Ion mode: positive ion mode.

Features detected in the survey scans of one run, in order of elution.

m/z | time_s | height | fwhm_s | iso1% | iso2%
722.948 | 243 | 8.8e4 | 3 | - | -
575.353 | 243 | 6.8e4 | 2 | - | -
588.538 | 243 | 6.3e4 | 2 | - | -
586.935 | 243 | 5.4e4 | 2 | - | -
723.202 | 243 | 5.3e4 | 2 | - | -
587.937 | 243 | 4.6e4 | 2 | - | -
732.422 | 243 | 4.2e4 | 2 | 59 | -
730.672 | 243 | 4.1e4 | 2 | 90 | -
724.437 | 243 | 3.9e4 | 3 | - | -
590.336 | 243 | 3.7e4 | 1 | - | -
730.920 | 243 | 3.7e4 | 2 | - | -
732.675 | 243 | 3.7e4 | 2 | - | -
724.172 | 243 | 3.5e4 | 2 | - | -
714.684 | 243 | 2.9e4 | 2 | - | -
966.566 | 243 | 2.3e4 | 1 | - | -
584.533 | 243 | 2.2e4 | 1 | - | -
580.558 | 243 | 1.0e5 | 2 | - | -
590.570 | 243 | 9.9e4 | 2 | - | -
739.951 | 243 | 9.1e4 | 2 | 105 | -
596.942 | 243 | 9.0e4 | 3 | 43 | -
733.955 | 243 | 8.9e4 | 2 | - | -
729.943 | 243 | 8.8e4 | 2 | - | -
584.162 | 243 | 8.1e4 | 2 | - | -
979.921 | 243 | 7.5e4 | 2 | - | -
588.136 | 243 | 7.2e4 | 2 | 60 | 50
963.260 | 243 | 7.0e4 | 2 | 190 | -
571.952 | 243 | 5.5e4 | 2 | - | -
597.542 | 243 | 4.7e4 | 2 | - | -
600.142 | 243 | 4.4e4 | 2 | - | -
600.942 | 243 | 4.3e4 | 2 | - | -
607.367 | 243 | 4.3e4 | 3 | - | -
741.199 | 243 | 3.9e4 | 1 | - | -
584.736 | 243 | 3.8e4 | 2 | - | -
592.335 | 243 | 3.5e4 | 2 | - | -
734.926 | 243 | 3.4e4 | 2 | - | -
980.589 | 243 | 3.4e4 | 2 | - | -
571.549 | 243 | 3.3e4 | 1 | - | -
593.537 | 243 | 3.3e4 | 1 | - | -
725.692 | 243 | 3.2e4 | 2 | - | -
593.338 | 243 | 3.1e4 | 2 | - | -
743.181 | 243 | 3.0e4 | 2 | - | -
599.374 | 243 | 9.2e4 | 2 | - | -
594.774 | 243 | 8.9e4 | 2 | - | -
585.964 | 243 | 8.9e4 | 3 | - | -
750.959 | 243 | 8.7e4 | 2 | 78 | -
977.937 | 243 | 8.5e4 | 2 | 162 | -
597.342 | 243 | 7.0e4 | 2 | - | -
580.756 | 243 | 6.9e4 | 2 | - | -
601.344 | 243 | 6.8e4 | 2 | 56 | -
994.933 | 243 | 6.1e4 | 2 | - | -
733.703 | 243 | 6.0e4 | 2 | 114 | -
595.743 | 243 | 5.9e4 | 2 | - | -
980.258 | 243 | 5.8e4 | 2 | - | -
600.000 | 243 | 5.1e4 | 2 | - | -
608.945 | 243 | 4.9e4 | 2 | - | -
599.144 | 243 | 4.8e4 | 2 | - | -
499.633 | 243 | 4.7e4 | 1 | - | -
596.742 | 243 | 4.7e4 | 2 | - | -
500.639 | 243 | 4.5e4 | 1 | - | -
503.647 | 243 | 4.2e4 | 2 | - | -
609.748 | 243 | 4.2e4 | 2 | - | -
741.927 | 243 | 3.9e4 | 2 | - | -
593.742 | 243 | 3.9e4 | 1 | - | -
498.808 | 243 | 3.8e4 | 2 | - | -
507.310 | 243 | 3.6e4 | 2 | - | -
741.676 | 243 | 3.6e4 | 1 | - | -
601.143 | 243 | 3.6e4 | 2 | - | -
743.427 | 243 | 3.0e4 | 1 | - | -
754.435 | 243 | 2.9e4 | 1 | - | -
491.296 | 243 | 2.9e4 | 1 | - | -
744.962 | 244 | 9.5e4 | 3 | - | -
589.358 | 244 | 9.3e4 | 2 | - | -
992.608 | 244 | 8.5e4 | 2 | 162 | -
507.141 | 244 | 6.7e4 | 1 | - | -
606.146 | 244 | 6.3e4 | 2 | - | -
506.313 | 244 | 6.1e4 | 3 | 54 | -
755.965 | 244 | 6.0e4 | 2 | - | -
745.213 | 244 | 5.4e4 | 2 | - | -
604.545 | 244 | 5.1e4 | 2 | - | -
504.305 | 244 | 5.1e4 | 2 | - | -
506.147 | 244 | 4.9e4 | 2 | 67 | -
598.561 | 244 | 4.9e4 | 2 | - | -
617.752 | 244 | 4.8e4 | 2 | - | -
503.479 | 244 | 4.7e4 | 2 | - | -
606.347 | 244 | 4.5e4 | 2 | - | -
605.546 | 244 | 4.4e4 | 2 | - | -
602.544 | 244 | 4.3e4 | 1 | - | -
498.636 | 244 | 3.9e4 | 2 | - | -
606.745 | 244 | 3.9e4 | 1 | - | -
511.467 | 244 | 3.7e4 | 2 | - | -
616.758 | 244 | 3.6e4 | 2 | - | -
495.970 | 244 | 3.4e4 | 1 | - | -
609.945 | 244 | 3.2e4 | 2 | - | -
752.936 | 244 | 3.2e4 | 2 | - | -
752.683 | 244 | 2.5e4 | 1 | - | -
761.967 | 244 | 8.8e4 | 2 | 78 | -
762.707 | 244 | 8.8e4 | 2 | - | -
514.482 | 244 | 8.7e4 | 2 | - | -
608.179 | 244 | 8.4e4 | 2 | - | -
513.651 | 244 | 8.3e4 | 2 | - | -
510.814 | 244 | 6.9e4 | 2 | - | -
511.647 | 244 | 6.7e4 | 3 | - | -
514.311 | 244 | 6.2e4 | 2 | 106 | -
618.953 | 244 | 4.9e4 | 2 | - | -
615.151 | 244 | 4.4e4 | 2 | - | -
611.346 | 244 | 3.1e4 | 1 | - | -
521.819 | 244 | 1.0e5 | 2 | 54 | -
521.651 | 244 | 1.0e5 | 2 | 54 | -
771.738 | 244 | 9.9e4 | 1 | - | -
612.382 | 244 | 8.6e4 | 2 | - | -
513.484 | 244 | 7.0e4 | 2 | - | -
510.647 | 244 | 6.8e4 | 2 | - | -
515.145 | 244 | 6.7e4 | 2 | - | -
623.758 | 244 | 6.2e4 | 2 | - | -
514.143 | 244 | 5.1e4 | 1 | - | -
614.350 | 244 | 4.3e4 | 2 | - | -
615.552 | 244 | 4.1e4 | 1 | - | -
623.156 | 244 | 4.0e4 | 2 | - | -
511.814 | 244 | 3.9e4 | 2 | - | -
756.216 | 244 | 3.7e4 | 2 | - | -
767.226 | 244 | 3.6e4 | 1 | - | -
618.749 | 244 | 3.6e4 | 1 | - | -
507.971 | 244 | 3.6e4 | 2 | - | -
522.297 | 244 | 3.5e4 | 1 | - | -
517.503 | 244 | 3.4e4 | 1 | - | -
615.349 | 244 | 3.4e4 | 2 | - | -
763.941 | 244 | 3.2e4 | 1 | - | -
518.153 | 245 | 9.6e4 | 2 | - | -
520.823 | 245 | 9.3e4 | 2 | 95 | -
623.359 | 245 | 9.1e4 | 2 | 49 | -
522.646 | 245 | 9.0e4 | 1 | - | -
773.712 | 245 | 8.6e4 | 2 | - | -
615.976 | 245 | 8.5e4 | 1 | - | -
630.984 | 245 | 8.0e4 | 1 | - | -
766.972 | 245 | 7.8e4 | 4 | - | -
773.969 | 245 | 7.5e4 | 1 | - | -
517.985 | 245 | 7.3e4 | 2 | - | -
527.507 | 245 | 6.8e4 | 2 | - | -
783.979 | 245 | 6.4e4 | 2 | 118 | -
519.150 | 245 | 5.6e4 | 2 | - | -
518.983 | 245 | 5.5e4 | 2 | - | -
527.671 | 245 | 5.2e4 | 1 | - | -
626.562 | 245 | 5.0e4 | 2 | - | -
524.667 | 245 | 5.0e4 | 1 | 70 | -
634.167 | 245 | 4.7e4 | 2 | - | -
522.817 | 245 | 4.7e4 | 1 | - | -
505.974 | 245 | 4.5e4 | 3 | - | -
520.166 | 245 | 3.9e4 | 1 | - | -
510.477 | 245 | 3.8e4 | 1 | - | -
611.148 | 245 | 3.7e4 | 2 | - | -
513.312 | 245 | 3.6e4 | 2 | - | -
625.558 | 245 | 3.5e4 | 1 | - | -
525.493 | 245 | 1.0e5 | 2 | - | -
528.988 | 245 | 9.7e4 | 2 | - | -
632.363 | 245 | 9.2e4 | 2 | - | -
626.390 | 245 | 8.6e4 | 3 | - | -
525.325 | 245 | 8.6e4 | 2 | - | -
525.652 | 245 | 8.0e4 | 2 | - | -
526.320 | 245 | 8.0e4 | 3 | 61 | -
632.162 | 245 | 7.3e4 | 2 | - | -
632.563 | 245 | 6.7e4 | 2 | - | -
758.461 | 245 | 6.3e4 | 8 | - | -
527.147 | 245 | 5.7e4 | 2 | - | -
631.961 | 245 | 5.2e4 | 1 | - | -
616.178 | 245 | 5.1e4 | 1 | - | -
778.229 | 245 | 5.0e4 | 1 | - | -
634.366 | 245 | 4.6e4 | 2 | - | -
632.764 | 245 | 4.6e4 | 1 | - | -
642.571 | 245 | 4.4e4 | 1 | - | -
524.504 | 245 | 3.9e4 | 1 | 89 | -
627.557 | 245 | 3.7e4 | 2 | - | -
517.820 | 245 | 3.7e4 | 1 | - | -
640.592 | 245 | 1.0e5 | 2 | - | -
536.329 | 245 | 1.0e5 | 2 | 54 | -
792.993 | 245 | 9.8e4 | 2 | 148 | -
644.391 | 245 | 9.6e4 | 3 | - | -
535.011 | 245 | 8.5e4 | 2 | - | -
529.818 | 245 | 7.8e4 | 1 | - | -
536.008 | 245 | 7.1e4 | 2 | - | -
536.157 | 245 | 7.0e4 | 2 | - | -
532.008 | 245 | 6.9e4 | 2 | - | -
520.651 | 245 | 6.8e4 | 4 | - | -
634.595 | 245 | 6.8e4 | 1 | - | -
529.649 | 245 | 5.9e4 | 2 | 149 | -
636.366 | 245 | 5.6e4 | 3 | - | -
532.167 | 245 | 5.6e4 | 2 | - | -
533.489 | 245 | 5.4e4 | 1 | - | -
795.968 | 245 | 5.3e4 | 2 | - | -
523.648 | 245 | 5.0e4 | 2 | - | -
644.170 | 245 | 4.8e4 | 2 | - | -
640.767 | 245 | 4.7e4 | 2 | - | -
537.807 | 245 | 4.1e4 | 1 | - | -
805.240 | 246 | 1.0e5 | 2 | 109 | -
537.156 | 246 | 1.0e5 | 2 | 62 | -
533.658 | 246 | 9.6e4 | 2 | - | -
803.998 | 246 | 9.5e4 | 2 | 153 | -
641.183 | 246 | 9.3e4 | 2 | - | -
647.605 | 246 | 8.7e4 | 2 | - | -
539.513 | 246 | 8.7e4 | 2 | - | -
640.969 | 246 | 7.9e4 | 2 | - | -
657.404 | 246 | 7.7e4 | 2 | - | -
535.332 | 246 | 7.5e4 | 2 | - | -
795.728 | 246 | 7.5e4 | 2 | - | -
788.985 | 246 | 7.4e4 | 5 | 52 | -
649.770 | 246 | 6.7e4 | 2 | - | -
624.781 | 246 | 6.3e4 | 1 | - | -
806.733 | 246 | 6.0e4 | 2 | - | -
531.157 | 246 | 5.1e4 | 2 | - | -
525.151 | 246 | 5.1e4 | 2 | - | -
542.363 | 246 | 5.0e4 | 2 | - | -
641.570 | 246 | 4.6e4 | 2 | - | -
649.572 | 246 | 4.3e4 | 1 | - | -
541.810 | 246 | 4.0e4 | 2 | - | -
637.565 | 246 | 3.9e4 | 1 | - | -
541.162 | 246 | 9.9e4 | 2 | - | -
549.687 | 246 | 8.6e4 | 2 | - | -
652.203 | 246 | 8.4e4 | 1 | - | -
816.248 | 246 | 8.3e4 | 2 | 136 | -
542.016 | 246 | 8.0e4 | 2 | 88 | -
544.165 | 246 | 7.6e4 | 2 | - | -
541.656 | 246 | 7.0e4 | 2 | - | -
645.369 | 246 | 6.9e4 | 3 | - | -
544.833 | 246 | 6.8e4 | 1 | - | -
650.172 | 246 | 6.4e4 | 1 | - | -
540.658 | 246 | 6.3e4 | 1 | - | -
811.000 | 246 | 5.2e4 | 4 | - | -
545.311 | 246 | 4.8e4 | 1 | - | -
548.815 | 246 | 4.8e4 | 1 | - | -
650.375 | 246 | 4.1e4 | 1 | - | -
637.364 | 246 | 4.0e4 | 2 | - | -
714.937 | 246 | 3.7e4 | 4 | - | -
646.571 | 246 | 3.5e4 | 1 | - | -
538.824 | 246 | 3.1e4 | 3 | - | -
667.007 | 246 | 9.7e4 | 2 | - | -
542.658 | 246 | 9.2e4 | 3 | - | -
558.013 | 246 | 9.0e4 | 2 | 130 | -
815.011 | 246 | 8.9e4 | 2 | 134 | -
558.173 | 246 | 8.8e4 | 2 | - | -
642.196 | 246 | 8.7e4 | 2 | - | -
538.167 | 246 | 8.4e4 | 1 | - | -
549.342 | 246 | 7.6e4 | 2 | - | -
658.578 | 246 | 7.2e4 | 2 | - | -
547.021 | 246 | 6.7e4 | 2 | - | -
547.160 | 246 | 6.5e4 | 2 | - | -
556.318 | 246 | 5.5e4 | 2 | - | -
658.378 | 246 | 5.4e4 | 2 | 65 | -
656.437 | 246 | 5.3e4 | 2 | - | -
658.977 | 246 | 5.1e4 | 1 | - | -
550.815 | 246 | 4.7e4 | 2 | - | -
652.976 | 246 | 4.7e4 | 2 | - | -
736.946 | 246 | 4.4e4 | 4 | - | -
812.475 | 246 | 3.9e4 | 2 | - | -
561.529 | 247 | 9.9e4 | 2 | - | -
838.510 | 247 | 9.3e4 | 2 | 55 | -
554.184 | 247 | 9.3e4 | 1 | 64 | -
662.406 | 247 | 9.0e4 | 1 | - | -
827.255 | 247 | 8.2e4 | 2 | 110 | -
556.858 | 247 | 8.0e4 | 1 | - | -
826.014 | 247 | 7.9e4 | 2 | 152 | -
551.666 | 247 | 7.6e4 | 2 | 143 | -
549.160 | 247 | 7.4e4 | 2 | - | -
667.588 | 247 | 7.1e4 | 2 | - | -
556.683 | 247 | 7.1e4 | 2 | 98 | -
654.603 | 247 | 7.0e4 | 2 | - | -
828.749 | 247 | 6.9e4 | 1 | - | -
667.384 | 247 | 6.8e4 | 3 | - | -
667.786 | 247 | 6.4e4 | 2 | - | -
651.199 | 247 | 5.9e4 | 1 | - | -
661.012 | 247 | 5.8e4 | 1 | - | -
552.665 | 247 | 5.6e4 | 1 | 98 | -
671.387 | 247 | 4.3e4 | 2 | - | -
802.486 | 247 | 4.2e4 | 7 | - | -
833.510 | 247 | 4.0e4 | 1 | - | -
294.517 | 247 | 4.0e4 | 6 | - | -
671.209 | 247 | 9.9e4 | 2 | - | -
561.353 | 247 | 8.0e4 | 2 | 97 | -
838.262 | 247 | 7.6e4 | 2 | 123 | -
561.184 | 247 | 7.3e4 | 2 | 105 | -
560.170 | 247 | 7.3e4 | 2 | - | -
562.527 | 247 | 7.2e4 | 1 | - | -
663.409 | 247 | 6.7e4 | 2 | - | -
562.667 | 247 | 6.6e4 | 2 | - | -
837.015 | 247 | 6.6e4 | 1 | 157 | -
557.340 | 247 | 6.3e4 | 2 | - | -
565.530 | 247 | 6.2e4 | 1 | - | -
676.191 | 247 | 6.1e4 | 2 | - | -
676.589 | 247 | 4.9e4 | 2 | - | -
582.856 | 247 | 4.8e4 | 6 | - | -
824.486 | 247 | 3.9e4 | 2 | - | -
758.958 | 247 | 3.7e4 | 4 | - | -
780.974 | 247 | 3.7e4 | 2 | - | -
566.174 | 247 | 1.0e5 | 2 | - | -
570.174 | 247 | 9.3e4 | 2 | - | -
680.015 | 247 | 9.1e4 | 2 | - | -
573.678 | 247 | 8.8e4 | 2 | - | -
565.352 | 247 | 8.7e4 | 2 | - | -
676.393 | 247 | 8.7e4 | 2 | - | -
568.532 | 247 | 8.3e4 | 2 | 95 | -
672.209 | 247 | 7.7e4 | 1 | - | -
849.267 | 247 | 7.1e4 | 1 | 116 | -
679.618 | 247 | 6.9e4 | 2 | - | -
682.847 | 247 | 6.6e4 | 1 | - | -
848.028 | 247 | 6.5e4 | 1 | 136 | -
563.668 | 247 | 6.5e4 | 2 | - | -
571.884 | 247 | 6.0e4 | 1 | - | -
680.394 | 247 | 5.9e4 | 3 | - | -
577.330 | 247 | 5.6e4 | 2 | - | -
155.100 | 247 | 4.7e4 | 7 | - | -
459.282 | 247 | 4.7e4 | 7 | - | -
331.205 | 247 | 3.9e4 | 4 | - | -
688.619 | 248 | 1.0e5 | 2 | - | -
859.285 | 248 | 1.0e5 | 2 | 55 | -
684.624 | 248 | 9.8e4 | 2 | - | -
580.185 | 248 | 9.6e4 | 2 | - | -
811.492 | 248 | 9.1e4 | 8 | - | -
860.526 | 248 | 8.4e4 | 2 | - | -
859.531 | 248 | 8.4e4 | 2 | - | -
567.675 | 248 | 8.4e4 | 2 | 53 | -
688.420 | 248 | 8.1e4 | 3 | - | -
569.175 | 248 | 6.9e4 | 2 | - | -
691.635 | 248 | 6.6e4 | 2 | - | -
860.278 | 248 | 6.0e4 | 2 | 125 | -
689.397 | 248 | 5.9e4 | 2 | - | -
575.186 | 248 | 5.9e4 | 2 | - | -
697.220 | 248 | 5.6e4 | 2 | - | -
575.679 | 248 | 5.6e4 | 2 | - | -
585.361 | 248 | 5.4e4 | 3 | - | -
450.276 | 248 | 5.3e4 | 8 | - | -
582.686 | 248 | 5.3e4 | 2 | - | -
583.836 | 248 | 5.2e4 | 1 | - | -
681.394 | 248 | 4.9e4 | 2 | - | -
855.023 | 248 | 4.0e4 | 2 | - | -
701.232 | 248 | 1.0e5 | 2 | 66 | -
767.467 | 248 | 9.9e4 | 8 | - | -
870.288 | 248 | 9.8e4 | 2 | 59 | -
586.390 | 248 | 9.6e4 | 2 | - | -
577.851 | 248 | 9.1e4 | 2 | 64 | -
584.539 | 248 | 9.1e4 | 2 | - | -
871.529 | 248 | 9.0e4 | 1 | - | -
701.430 | 248 | 8.9e4 | 3 | - | -
578.036 | 248 | 8.0e4 | 2 | - | -
855.518 | 248 | 8.0e4 | 7 | - | -
574.677 | 248 | 7.8e4 | 2 | - | -
583.698 | 248 | 7.8e4 | 2 | - | -
584.684 | 248 | 7.2e4 | 2 | - | -
693.799 | 248 | 6.3e4 | 1 | - | -
698.404 | 248 | 5.6e4 | 2 | - | -
702.606 | 248 | 5.4e4 | 2 | - | -
870.037 | 248 | 5.2e4 | 1 | 165 | -
582.536 | 248 | 5.0e4 | 2 | - | -
604.869 | 248 | 4.9e4 | 3 | - | -
588.333 | 248 | 4.7e4 | 2 | - | -
871.276 | 248 | 4.6e4 | 2 | 155 | -
694.198 | 248 | 4.5e4 | 1 | - | -
802.476 | 248 | 4.1e4 | 2 | - | -
221.641 | 248 | 3.5e4 | 3 | - | -
441.269 | 248 | 3.4e4 | 3 | - | -
579.356 | 248 | 1.0e5 | 3 | - | -
710.037 | 248 | 1.0e5 | 2 | - | -
591.044 | 248 | 9.9e4 | 2 | - | -
709.048 | 248 | 9.8e4 | 2 | - | -
881.297 | 248 | 8.8e4 | 2 | - | -
503.307 | 248 | 7.8e4 | 10 | - | -
706.229 | 248 | 7.7e4 | 2 | - | -
590.545 | 248 | 7.1e4 | 1 | - | -
882.287 | 248 | 5.9e4 | 2 | 161 | -
702.406 | 248 | 5.2e4 | 2 | - | -
590.043 | 248 | 4.9e4 | 1 | - | -
670.908 | 248 | 4.6e4 | 5 | - | -
585.835 | 248 | 4.3e4 | 1 | - | -
592.839 | 248 | 3.9e4 | 1 | - | -
428.262 | 248 | 3.7e4 | 8 | - | -
598.049 | 248 | 1.0e5 | 2 | 59 | -
605.704 | 248 | 9.4e4 | 3 | - | -
592.186 | 248 | 9.3e4 | 2 | 92 | -
593.368 | 248 | 9.3e4 | 2 | 119 | -
602.197 | 248 | 9.1e4 | 2 | - | -
708.444 | 248 | 9.0e4 | 2 | - | -
309.191 | 248 | 8.7e4 | 8 | - | -
892.305 | 248 | 8.6e4 | 2 | 61 | -
599.194 | 248 | 8.5e4 | 2 | - | -
600.045 | 248 | 8.5e4 | 2 | - | -
705.237 | 248 | 7.8e4 | 2 | - | -
595.842 | 248 | 7.5e4 | 2 | 59 | -
593.877 | 248 | 7.2e4 | 2 | - | -
711.409 | 248 | 6.9e4 | 2 | - | -
893.791 | 248 | 6.9e4 | 2 | - | -
892.556 | 248 | 6.7e4 | 1 | - | -
494.303 | 248 | 6.6e4 | 10 | - | -
899.542 | 248 | 6.5e4 | 7 | - | -
881.540 | 248 | 6.5e4 | 2 | - | -
606.846 | 248 | 5.8e4 | 1 | - | -
599.344 | 248 | 5.4e4 | 2 | - | -
472.289 | 248 | 5.1e4 | 8 | - | -
626.880 | 248 | 5.0e4 | 6 | - | -
987.589 | 248 | 3.9e4 | 4 | - | -
415.254 | 248 | 3.5e4 | 8 | - | -
607.201 | 249 | 1.0e5 | 2 | 71 | -
605.555 | 249 | 9.7e4 | 2 | - | -
717.851 | 249 | 9.7e4 | 2 | - | -
